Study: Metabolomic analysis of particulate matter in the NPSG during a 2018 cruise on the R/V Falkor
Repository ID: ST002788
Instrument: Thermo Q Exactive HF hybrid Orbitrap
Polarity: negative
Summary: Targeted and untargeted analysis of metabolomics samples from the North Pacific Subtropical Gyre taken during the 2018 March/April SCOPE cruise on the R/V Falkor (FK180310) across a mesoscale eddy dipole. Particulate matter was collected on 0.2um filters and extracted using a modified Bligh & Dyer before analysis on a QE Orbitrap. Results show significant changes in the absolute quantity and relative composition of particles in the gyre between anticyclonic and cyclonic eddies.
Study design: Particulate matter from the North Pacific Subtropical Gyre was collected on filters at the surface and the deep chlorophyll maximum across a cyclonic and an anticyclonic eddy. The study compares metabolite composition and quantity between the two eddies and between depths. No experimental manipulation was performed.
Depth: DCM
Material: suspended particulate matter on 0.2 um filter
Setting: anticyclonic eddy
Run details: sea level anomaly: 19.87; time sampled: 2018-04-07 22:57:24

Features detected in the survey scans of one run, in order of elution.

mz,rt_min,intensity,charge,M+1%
842.722,20.77,2.1e5,-,-
470.837,20.78,4.6e5,-,-
704.765,20.78,2.9e5,-,-
833.734,20.78,2.8e5,-,-
504.834,20.78,2.8e5,-,-
409.854,20.78,2.7e5,-,-
225.968,20.78,2.4e5,-,-
675.280,20.78,2.2e5,-,-
450.842,20.80,7.1e5,-,-
516.832,20.80,6.2e5,-,-
304.902,20.80,5.3e5,-,-
113.034,20.80,2.4e5,-,-
540.807,20.80,2.1e5,-,-
71.982,20.80,2.0e5,-,-
127.050,20.80,1.8e5,-,-
293.920,20.80,1.7e5,-,-
402.372,20.80,1.7e5,-,-
576.801,20.81,3.9e5,-,-
123.019,20.81,1.5e5,-,-
496.836,20.83,4.6e5,-,-
274.926,20.83,2.9e5,-,-
878.710,20.83,2.2e5,-,-
538.332,20.83,2.0e5,-,-
611.325,20.83,1.5e5,-,-
580.813,20.84,4.2e5,-,-
683.775,20.84,3.9e5,-,-
314.917,20.84,2.3e5,-,-
60.974,20.84,2.2e5,-,-
821.718,20.84,2.0e5,-,-
157.015,20.84,1.3e5,-,-
60.869,20.86,4.8e5,-,-
61.036,20.86,2.1e5,-,-
507.334,20.86,1.9e5,-,-
418.356,20.87,2.3e5,-,-
311.882,20.87,2.1e5,-,-
116.958,20.89,5.0e5,-,-
569.314,20.89,4.3e5,-,-
356.873,20.89,3.8e5,-,-
752.758,20.89,3.3e5,-,-
557.815,20.89,2.1e5,-,-
142.962,20.89,1.8e5,-,-
246.904,20.90,3.1e5,-,-
720.768,20.90,2.9e5,-,-
99.005,20.90,1.8e5,-,-
125.034,20.92,5.2e5,-,-
161.046,20.92,4.1e5,-,-
187.062,20.92,3.3e5,-,-
202.073,20.92,3.2e5,-,-
173.046,20.92,3.0e5,-,-
123.019,20.92,2.9e5,-,-
152.046,20.92,2.7e5,-,-
101.034,20.92,2.5e5,-,-
172.062,20.92,2.2e5,-,-
133.040,20.92,2.1e5,-,-
135.030,20.92,1.7e5,-,-
340.909,20.92,1.6e5,-,-
754.419,20.92,1.6e5,-,-
297.923,20.93,1.5e5,-,-
124.051,20.95,4.7e5,-,-
284.898,20.95,3.6e5,-,-
630.833,20.95,2.8e5,-,-
897.706,20.95,2.7e5,-,-
114.018,20.95,2.7e5,-,-
838.058,20.95,2.6e5,-,-
246.898,20.95,2.4e5,-,-
116.024,20.95,2.4e5,-,-
782.074,20.95,2.3e5,-,-
96.055,20.95,2.2e5,-,-
363.895,20.95,2.1e5,-,-
251.919,20.95,2.0e5,-,-
110.043,20.95,2.0e5,-,-
76.987,20.95,1.9e5,-,-
60.967,20.96,5.4e5,-,-
69.008,20.96,3.4e5,-,-
376.869,20.96,3.3e5,-,-
668.763,20.96,3.2e5,-,-
410.368,20.98,6.5e5,-,-
356.375,20.98,4.3e5,-,-
651.782,20.98,3.9e5,-,-
527.330,20.98,3.5e5,-,-
61.027,20.98,3.0e5,-,-
312.893,20.98,2.2e5,-,-
398.870,20.98,2.1e5,-,-
349.391,20.98,1.6e5,-,-
198.078,20.98,1.6e5,-,-
458.830,20.99,3.5e5,-,-
227.307,20.99,3.4e5,-,-
409.855,20.99,3.4e5,-,-
757.747,20.99,2.8e5,-,-
82.974,20.99,2.6e5,-,-
164.046,20.99,2.1e5,-,-
556.806,21.00,6.2e5,-,-
288.896,21.00,3.1e5,-,-
143.107,21.00,2.8e5,-,-
242.945,21.00,1.9e5,-,-
288.920,21.00,1.7e5,-,-
138.940,21.02,4.4e5,-,-
525.832,21.02,1.9e5,-,-
568.304,21.02,1.9e5,-,-
716.755,21.02,1.6e5,-,-
